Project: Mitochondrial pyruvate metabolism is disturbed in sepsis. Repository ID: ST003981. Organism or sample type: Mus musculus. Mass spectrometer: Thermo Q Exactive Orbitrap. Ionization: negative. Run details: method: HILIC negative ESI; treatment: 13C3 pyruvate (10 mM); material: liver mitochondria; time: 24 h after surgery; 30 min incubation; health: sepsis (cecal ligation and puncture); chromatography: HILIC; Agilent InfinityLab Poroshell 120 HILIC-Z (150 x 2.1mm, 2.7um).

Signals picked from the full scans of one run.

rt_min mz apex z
16.36 100.933 7.5e6 -
16.36 154.087 1.9e6 -
16.37 157.087 1.3e7 -
16.40 241.105 5.6e5 -
16.43 175.061 1.1e7 1
16.43 270.133 3.0e6 -
16.46 193.026 1.7e6 -
16.48 141.017 1.0e7 -
16.48 147.030 1.2e6 -
16.48 195.033 8.9e5 -
16.49 130.944 1.2e7 -
16.49 100.933 7.4e6 -
16.49 258.133 1.8e6 -
16.51 288.180 3.0e6 -
16.53 155.071 1.4e7 -
16.53 198.113 1.5e6 -
16.56 147.030 1.3e6 -
16.60 141.017 1.0e7 -
16.60 100.934 7.2e6 -
16.60 196.036 3.4e6 -
16.61 193.026 1.4e7 1
16.61 159.030 1.1e7 1
16.61 111.009 1.9e6 -
16.61 147.030 1.3e6 -
16.61 97.029 1.2e6 -
16.61 369.274 4.8e5 -
16.62 197.039 3.9e6 -
16.63 130.944 1.0e7 -
16.63 141.017 1.0e7 -
16.63 156.075 1.5e6 -
16.70 224.128 2.6e6 1
16.77 159.030 1.1e7 -
16.77 147.030 1.3e6 -
16.77 125.024 9.4e5 -
16.80 130.944 1.2e7 -
16.85 157.087 1.3e7 -
16.89 157.087 1.2e7 -
16.90 147.030 1.1e6 -
16.92 157.087 1.2e7 -
16.97 100.933 7.5e6 -
